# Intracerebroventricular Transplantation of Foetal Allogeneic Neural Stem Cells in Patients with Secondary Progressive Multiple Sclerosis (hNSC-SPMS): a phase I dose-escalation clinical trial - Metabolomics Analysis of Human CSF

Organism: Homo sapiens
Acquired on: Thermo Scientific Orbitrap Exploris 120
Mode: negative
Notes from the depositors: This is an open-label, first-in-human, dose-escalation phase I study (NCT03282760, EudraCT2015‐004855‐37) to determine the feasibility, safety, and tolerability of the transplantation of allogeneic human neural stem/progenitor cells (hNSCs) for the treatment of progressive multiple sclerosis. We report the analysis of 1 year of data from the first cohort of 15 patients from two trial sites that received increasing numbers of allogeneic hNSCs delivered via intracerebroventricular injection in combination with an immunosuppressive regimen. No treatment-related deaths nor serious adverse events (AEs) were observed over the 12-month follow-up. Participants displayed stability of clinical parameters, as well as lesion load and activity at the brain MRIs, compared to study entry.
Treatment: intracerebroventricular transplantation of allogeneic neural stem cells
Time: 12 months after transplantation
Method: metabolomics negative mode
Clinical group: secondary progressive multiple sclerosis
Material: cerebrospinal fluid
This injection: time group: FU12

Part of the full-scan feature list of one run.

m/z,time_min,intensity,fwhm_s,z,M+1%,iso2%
303.145,1.83,1.2e5,2,-,-,-
207.103,1.83,1.1e5,2,-,-,-
219.088,1.83,9.9e4,1,-,-,-
215.033,1.83,9.4e4,2,-,-,-
235.101,1.83,8.0e4,2,-,-,-
367.158,1.84,1.0e6,1,-,-,-
124.040,1.84,9.0e4,22,-,-,-
122.025,1.84,8.0e4,10,-,-,-
193.087,1.84,6.0e4,4,-,-,-
213.026,1.84,1.0e6,1,-,-,-
315.181,1.84,8.8e5,2,1,18,-
167.020,1.84,4.3e5,1,-,-,-
185.082,1.84,1.4e5,3,-,-,-
94.981,1.84,7.0e4,8,-,-,-
285.134,1.85,8.0e5,2,1,12,-
300.043,1.85,2.6e5,4,-,-,-
175.080,1.85,2.2e5,4,-,-,-
209.082,1.85,1.1e5,2,-,-,-
93.001,1.85,9.8e4,8,-,-,-
197.118,1.85,9.6e4,3,-,-,-
237.044,1.85,8.7e4,2,-,-,-
273.098,1.85,7.1e4,2,-,-,-
509.118,1.85,6.5e4,7,-,-,-
231.088,1.85,6.3e4,2,-,-,-
243.160,1.85,1.3e6,1,1,17,-
162.056,1.85,4.7e5,1,-,-,-
103.040,1.85,3.3e5,25,-,-,-
225.008,1.85,2.3e5,1,-,-,-
353.032,1.85,2.2e5,4,1,17,-
249.153,1.85,1.7e5,1,-,-,-
363.060,1.85,1.4e5,4,-,-,-
211.061,1.85,1.3e5,2,-,-,-
307.053,1.85,1.1e5,5,-,-,-
119.947,1.85,7.1e4,7,-,-,-
259.155,1.85,6.7e4,5,-,-,-
88.040,1.85,6.0e4,7,-,-,-
525.219,1.85,5.9e4,1,-,-,-
87.009,1.86,1.5e5,41,-,-,-
321.068,1.86,9.4e4,5,-,-,-
317.047,1.86,7.9e4,2,-,-,-
99.009,1.86,6.6e4,32,-,-,-
177.095,1.86,6.1e4,3,-,-,-
175.062,1.86,4.6e5,1,-,-,-
281.088,1.86,1.3e5,6,-,-,-
201.113,1.86,1.3e5,2,-,-,-
146.966,1.86,1.0e5,7,-,-,-
263.060,1.86,9.6e4,2,-,-,-
211.134,1.86,9.5e4,5,-,-,-
380.051,1.86,7.3e4,4,-,-,-
223.101,1.86,6.9e4,5,-,-,-
185.118,1.87,8.7e5,1,-,-,-
286.083,1.87,8.3e5,6,1,21,8
305.097,1.87,4.4e5,1,-,-,-
507.122,1.87,3.0e5,7,-,-,-
377.022,1.87,2.1e5,5,1,17,-
351.102,1.87,1.9e5,1,-,-,-
297.134,1.87,1.2e5,2,-,-,-
355.029,1.87,1.1e5,4,-,-,-
343.140,1.87,1.0e5,2,-,-,-
82.954,1.87,1.0e5,6,-,-,-
241.108,1.87,9.1e4,3,-,-,-
357.155,1.87,8.9e4,1,-,-,-
303.181,1.87,8.6e4,2,-,-,-
271.119,1.87,8.3e4,6,-,-,-
342.001,1.87,7.5e4,4,-,-,-
301.129,1.87,6.7e4,4,-,-,-
355.018,1.87,6.2e4,5,-,-,-
267.073,1.87,2.9e5,6,-,-,-
291.145,1.87,8.1e4,3,-,-,-
341.002,1.87,7.1e4,4,-,-,-
377.076,1.87,6.2e4,4,-,-,-
181.036,1.87,1.3e6,1,-,-,-
221.067,1.87,8.5e5,6,1,9,-
300.098,1.87,6.2e5,6,1,20,9
187.134,1.87,5.7e5,2,-,-,-
443.141,1.87,5.7e5,6,1,20,14
149.010,1.87,2.1e5,1,-,-,-
321.081,1.87,1.4e5,5,-,-,-
278.055,1.87,1.2e5,6,-,-,-
317.161,1.87,8.6e4,6,-,-,-
257.176,1.87,8.1e4,4,-,-,-
92.928,1.87,7.7e4,7,-,-,-
573.292,1.87,7.3e4,2,-,-,-
118.933,1.87,5.9e4,6,-,-,-
315.137,1.88,2.7e5,1,-,-,-
508.122,1.88,1.1e5,8,-,-,-
222.067,1.88,9.0e4,5,-,-,-
116.972,1.88,8.8e4,6,-,-,-
367.032,1.88,8.5e4,4,-,-,-
267.160,1.88,7.6e4,3,-,-,-
209.118,1.88,7.0e4,6,-,-,-
339.164,1.88,6.9e4,2,-,-,-
283.119,1.88,6.3e4,4,-,-,-
271.155,1.88,6.0e4,6,-,-,-
121.030,1.88,2.1e5,6,-,-,-
118.927,1.88,1.9e5,7,-,-,-
99.008,1.88,6.5e4,2,-,-,-
321.120,1.89,8.3e5,1,-,-,-
225.008,1.89,6.2e5,1,-,-,-
129.092,1.89,5.2e5,1,-,-,-
297.075,1.89,4.0e5,1,-,-,-
262.098,1.89,2.2e5,1,-,-,-
237.117,1.89,2.0e5,1,-,-,-
91.022,1.89,1.4e5,7,-,-,-
327.164,1.89,1.0e5,3,-,-,-
309.101,1.89,9.6e4,1,-,-,-
141.092,1.89,8.4e4,3,-,-,-
159.939,1.89,7.5e4,12,-,-,-
333.156,1.89,6.0e4,4,-,-,-
117.056,1.89,6.0e4,6,-,-,-
339.003,1.89,4.8e5,5,-,-,-
403.234,1.89,9.8e4,1,-,-,-
171.139,1.89,7.2e4,16,-,-,-
146.025,1.90,1.3e6,1,1,10,-
201.150,1.90,2.4e5,3,-,-,-
310.164,1.90,2.1e5,1,-,-,-
482.261,1.90,1.6e5,2,-,-,-
233.046,1.90,7.2e4,2,-,-,-
264.158,1.90,6.0e4,1,-,-,-
302.073,1.90,3.6e5,5,-,-,-
225.150,1.90,3.3e5,1,-,-,-
329.109,1.90,1.2e5,5,-,-,-
257.995,1.91,1.2e6,1,-,-,-
151.040,1.91,1.2e6,1,-,-,-
276.054,1.91,5.2e5,5,-,-,-
194.906,1.91,2.7e5,5,-,-,-
254.998,1.91,2.7e5,1,-,-,-
199.134,1.91,2.3e5,5,-,-,-
278.051,1.91,2.1e5,5,-,-,-
279.048,1.91,1.5e5,5,-,-,-
136.017,1.91,1.4e5,1,-,-,-
335.021,1.91,1.2e5,5,-,-,-
297.065,1.91,1.0e5,6,-,-,-
514.673,1.91,9.0e4,1,-,-,-
366.168,1.91,8.7e4,1,-,-,-
343.125,1.91,7.1e4,5,-,-,-
261.985,1.91,6.3e4,8,-,-,-
387.202,1.91,9.7e4,1,-,-,-
527.250,1.91,8.4e4,2,-,-,-
634.152,1.91,7.4e4,3,-,-,-
155.071,1.91,7.3e4,10,-,-,-
420.152,1.91,7.0e4,2,-,-,-
263.132,1.91,6.9e4,2,-,-,-
295.137,1.91,6.6e4,1,-,-,-
112.986,1.92,1.2e6,21,-,-,-
182.989,1.92,3.8e5,2,-,-,-
587.307,1.92,1.8e5,1,-,-,-
302.005,1.92,1.6e5,2,-,-,-
341.179,1.92,8.3e4,4,-,-,-
305.161,1.92,7.8e4,5,-,-,-
284.107,1.92,6.6e4,2,-,-,-
279.013,1.92,8.7e5,1,-,-,-
301.006,1.92,6.6e5,1,-,-,-
253.144,1.92,3.8e5,2,-,-,-
135.045,1.92,3.2e5,3,-,-,-
278.015,1.92,2.9e5,2,-,-,-
373.045,1.92,2.2e5,2,-,-,-
375.024,1.92,1.8e5,1,-,-,-
209.155,1.92,1.0e5,2,-,-,-
235.119,1.92,1.7e5,1,-,-,-
74.991,1.92,1.6e5,2,-,-,-
317.037,1.92,1.2e5,2,-,-,-
156.991,1.92,9.9e4,10,-,-,-
389.182,1.92,9.7e4,3,-,-,-
160.038,1.92,8.9e4,68,-,-,-
66.010,1.92,8.4e4,68,-,-,-
744.140,1.92,8.3e4,3,1,73,-
143.035,1.92,7.4e4,8,-,-,-
429.012,1.92,7.4e4,1,-,-,-
212.046,1.93,1.1e6,1,1,11,-
150.009,1.93,9.3e5,1,-,-,-
300.026,1.93,7.6e5,2,1,12,-
151.006,1.93,6.3e5,1,-,-,-
353.014,1.93,4.8e5,2,-,-,-
267.124,1.93,3.1e5,1,-,-,-
91.022,1.93,3.0e5,1,-,-,-
355.011,1.93,2.4e5,2,-,-,-
309.138,1.93,2.3e5,1,-,-,-
313.115,1.93,1.5e5,6,-,-,-
142.020,1.93,1.3e5,9,-,-,-
127.040,1.93,8.2e4,8,-,-,-
99.045,1.93,7.5e4,9,-,-,-
371.084,1.93,7.0e4,4,-,-,-
325.166,1.93,6.8e4,5,-,-,-
321.120,1.93,1.2e6,1,-,-,-
262.098,1.93,5.1e5,1,-,-,-
237.062,1.93,3.8e5,1,-,-,-
345.050,1.93,3.7e5,9,-,-,-
308.103,1.93,2.2e5,1,-,-,-
421.148,1.93,1.9e5,11,-,-,-
403.307,1.93,1.7e5,6,-,-,-
309.153,1.93,1.3e5,1,-,-,-
273.075,1.93,1.3e5,6,-,-,-
361.150,1.93,1.1e5,3,-,-,-
238.102,1.93,1.0e5,3,-,-,-
181.087,1.93,9.5e4,5,-,-,-
228.991,1.93,8.3e4,14,-,-,-
641.091,1.93,7.9e4,11,-,-,-
581.140,1.93,7.9e4,6,-,-,-
122.025,1.93,7.5e4,8,-,-,-
418.326,1.93,7.2e4,9,-,-,-
349.073,1.93,7.2e4,6,-,-,-
898.579,1.93,6.0e4,5,-,-,-
243.160,1.94,3.3e5,2,-,-,-
375.166,1.94,1.5e5,2,-,-,-
177.041,1.94,1.4e5,2,-,-,-
238.098,1.94,1.3e5,6,-,-,-
331.176,1.94,8.8e4,5,-,-,-
315.145,1.94,8.8e4,8,-,-,-
101.061,1.94,8.6e4,4,-,-,-
146.035,1.94,8.6e4,6,-,-,-
522.138,1.94,8.5e4,13,-,-,-
111.045,1.94,8.2e4,4,-,-,-
470.261,1.94,7.5e4,5,-,-,-
341.270,1.94,7.2e4,7,-,-,-
333.135,1.94,1.3e6,1,-,-,-
226.007,1.94,6.9e5,1,-,-,-
222.121,1.94,6.0e5,11,-,-,-
365.073,1.94,5.8e5,1,-,-,-
347.151,1.94,4.8e5,1,-,-,-
359.065,1.94,4.7e5,8,-,-,-
301.060,1.94,4.7e5,1,-,-,-
269.034,1.94,4.6e5,1,-,-,-
288.044,1.94,4.6e5,2,-,-,-
305.032,1.94,4.1e5,1,-,-,-
291.016,1.94,4.0e5,2,-,-,-
289.041,1.94,3.5e5,2,-,-,-
323.107,1.94,3.5e5,1,-,-,-
227.041,1.94,3.3e5,1,-,-,-
649.330,1.94,3.1e5,1,-,-,-
227.022,1.94,2.9e5,1,-,-,-
216.854,1.94,2.6e5,2,-,-,-
96.959,1.94,2.4e5,1,-,-,-
96.960,1.94,2.4e5,1,-,-,-
144.045,1.94,2.3e5,3,-,-,-
181.036,1.94,2.2e5,1,-,-,-
169.087,1.94,1.6e5,2,-,-,-
463.113,1.94,1.6e5,2,-,-,-
79.957,1.94,1.6e5,1,-,-,-
390.147,1.94,1.1e5,3,-,-,-
169.834,1.94,7.0e4,6,-,-,-
350.125,1.95,3.2e5,1,-,-,-
136.892,1.95,2.8e5,1,-,-,-
253.093,1.95,2.7e5,5,-,-,-
256.236,1.95,2.1e5,22,-,-,-
135.895,1.95,1.4e5,1,-,-,-
365.140,1.95,1.0e5,1,-,-,-
163.040,1.95,8.1e4,5,-,-,-
305.140,1.95,7.8e4,1,-,-,-
870.548,1.95,6.4e4,8,-,-,-
138.020,1.95,2.2e5,3,-,-,-
295.086,1.95,1.6e5,10,-,-,-
155.002,1.95,1.3e5,21,-,-,-
147.959,1.95,1.3e5,13,-,-,-
376.131,1.95,1.1e5,3,-,-,-
227.202,1.95,1.0e5,9,-,-,-
847.624,1.95,9.5e4,8,-,-,-
522.237,1.95,8.7e4,3,2,54,-
284.103,1.95,8.4e4,8,-,-,-
594.123,1.95,7.7e4,4,-,-,-
99.009,1.95,6.8e4,4,-,-,-
143.108,1.96,4.6e5,1,-,-,-
329.197,1.96,3.3e5,2,-,-,-
182.989,1.96,1.7e5,2,-,-,-
165.092,1.96,6.9e4,2,-,-,-
239.095,1.96,6.5e4,2,-,-,-
601.323,1.96,4.6e5,1,1,29,-
136.863,1.96,1.3e5,5,-,-,-
136.040,1.96,9.0e4,1,-,-,-
325.202,1.96,6.2e4,1,-,-,-
283.104,1.96,6.0e5,10,-,-,-
301.060,1.96,5.9e5,1,-,-,-
407.208,1.96,2.3e5,1,-,-,-
443.242,1.96,2.2e5,10,-,-,-
235.065,1.96,1.7e5,1,-,-,-
271.155,1.96,1.5e5,3,-,-,-
150.989,1.96,1.4e5,1,-,-,-
317.161,1.96,7.6e4,1,-,-,-
94.981,1.96,7.5e4,4,-,-,-
379.156,1.97,2.1e5,1,-,-,-
226.987,1.97,1.9e5,1,-,-,-
323.169,1.97,1.1e5,2,-,-,-
325.166,1.97,8.6e4,2,-,-,-
420.152,1.97,8.4e4,7,-,-,-
187.098,1.97,7.1e4,9,-,-,-
279.164,1.97,1.0e6,1,1,16,-
237.098,1.97,9.2e5,10,-,-,-
299.026,1.97,7.5e5,1,-,-,-
161.100,1.97,6.6e5,8,1,9,-
168.030,1.97,3.1e5,1,-,-,-
201.150,1.97,1.7e5,2,-,-,-
256.192,1.97,1.2e5,1,-,-,-
339.181,1.97,8.2e4,3,-,-,-
222.125,1.98,1.1e6,11,1,9,-
277.144,1.98,1.3e5,1,-,-,-
223.082,1.98,1.1e5,5,-,-,-
313.042,1.98,8.6e4,1,-,-,-
177.092,1.98,7.7e4,4,-,-,-
305.216,1.98,7.6e5,1,1,20,-
457.236,1.98,4.8e5,1,1,24,-
253.075,1.98,2.0e5,1,-,-,-
329.233,1.98,1.6e5,2,-,-,-
327.218,1.98,6.6e4,6,-,-,-
433.236,1.99,9.2e5,1,1,21,-
329.288,1.99,2.5e5,8,-,-,-
433.141,1.99,1.9e5,2,-,-,-
208.105,1.99,1.2e5,6,-,-,-
332.174,1.99,1.1e5,1,-,-,-
277.181,1.99,1.0e5,1,-,-,-
337.184,1.99,9.2e4,2,-,-,-
366.268,1.99,8.4e4,6,-,-,-
788.600,1.99,8.4e4,7,-,-,-
878.592,1.99,7.1e4,6,-,-,-
150.002,1.99,3.8e5,2,-,-,-
371.084,1.99,8.6e4,9,-,-,-
445.296,1.99,8.1e4,1,-,-,-
136.863,2.00,1.8e5,2,-,-,-
393.172,2.00,1.5e5,1,-,-,-
482.254,2.00,1.1e5,6,2,90,-
307.155,2.00,1.0e5,1,-,-,-
239.023,2.00,8.5e4,1,-,-,-
397.227,2.00,9.2e5,1,-,-,-
303.181,2.00,7.0e4,3,-,-,-
178.077,2.01,4.2e5,1,-,-,-
779.564,2.01,3.7e5,10,-,-,-
261.098,2.01,3.3e5,2,-,-,-
321.120,2.01,2.8e5,2,-,-,-
129.092,2.01,2.6e5,2,-,-,-
323.190,2.01,2.4e5,1,-,-,-
850.560,2.01,1.5e5,6,-,-,-
791.564,2.01,1.1e5,5,-,-,-
869.675,2.01,9.9e4,9,1,55,-
143.035,2.01,8.3e4,4,-,-,-
357.192,2.01,6.7e4,9,-,-,-
347.094,2.01,6.3e4,5,-,-,-
224.804,2.01,5.9e4,2,-,-,-
792.576,2.01,1.3e6,15,-,-,-
818.592,2.01,1.1e6,10,-,-,-
845.611,2.01,8.7e5,13,1,24,-
199.134,2.01,7.6e5,2,1,10,-
377.058,2.01,7.4e5,1,-,-,-
257.176,2.01,6.7e5,2,1,18,-
353.014,2.01,6.6e5,1,-,-,-
804.577,2.01,6.5e5,11,-,-,-
842.592,2.01,5.3e5,10,-,-,-
275.114,2.01,4.0e5,1,-,-,-
318.036,2.01,3.5e5,1,-,-,-
828.576,2.01,3.3e5,10,-,-,-
748.569,2.01,3.1e5,11,-,-,-
355.011,2.01,3.1e5,1,-,-,-
415.234,2.01,2.6e5,1,-,-,-
319.034,2.01,2.3e5,1,-,-,-
269.212,2.01,1.2e5,6,-,-,-
776.544,2.01,1.1e5,11,-,-,-
751.548,2.01,1.1e5,8,-,-,-
806.585,2.01,1.0e5,7,-,-,-
855.659,2.01,9.6e4,6,-,-,-
171.139,2.01,9.3e4,9,-,-,-
241.108,2.01,8.7e4,1,-,-,-
573.329,2.01,8.0e4,1,-,-,-
239.095,2.01,7.1e4,3,-,-,-
167.837,2.01,6.5e4,6,-,-,-
301.006,2.01,1.0e6,1,-,-,-
868.607,2.01,5.5e5,11,-,-,-
409.236,2.01,5.2e5,1,-,-,-
403.197,2.01,2.5e5,1,-,-,-
313.042,2.01,2.4e5,2,-,-,-
708.349,2.01,2.3e5,1,3,114,-
302.005,2.01,2.3e5,1,-,-,-
389.182,2.01,2.0e5,1,-,-,-
269.176,2.01,1.4e5,2,-,-,-
717.527,2.01,1.3e5,8,-,-,-
136.967,2.01,1.2e5,6,-,-,-
865.579,2.01,1.0e5,8,-,-,-
737.537,2.01,1.0e5,9,-,-,-
282.995,2.01,8.4e4,1,-,-,-
408.269,2.01,6.8e4,5,-,-,-
118.016,2.01,6.8e4,3,-,-,-
431.177,2.01,6.6e4,2,-,-,-
179.986,2.02,2.8e5,1,-,-,-
599.321,2.02,1.4e5,1,-,-,-
211.134,2.02,1.2e5,3,-,-,-
358.993,2.02,1.1e5,2,-,-,-
237.044,2.02,4.9e5,2,-,-,-
335.117,2.02,4.2e5,1,-,-,-
445.296,2.02,2.2e5,1,-,-,-
136.863,2.02,2.1e5,2,-,-,-
787.597,2.02,1.3e5,11,-,-,-
300.026,2.03,5.3e5,2,1,9,-
307.194,2.03,4.7e5,6,1,19,-
221.801,2.03,3.9e5,5,-,-,-
277.130,2.03,2.2e5,1,-,-,-
259.119,2.03,2.0e5,1,-,-,-
810.529,2.03,1.8e5,9,-,-,-
291.160,2.03,1.3e5,1,-,-,-
431.033,2.03,1.1e5,2,-,-,-
162.056,2.03,1.0e5,1,-,-,-
445.239,2.03,8.8e4,5,-,-,-
381.123,2.03,8.8e4,3,-,-,-
227.793,2.03,7.0e4,4,-,-,-
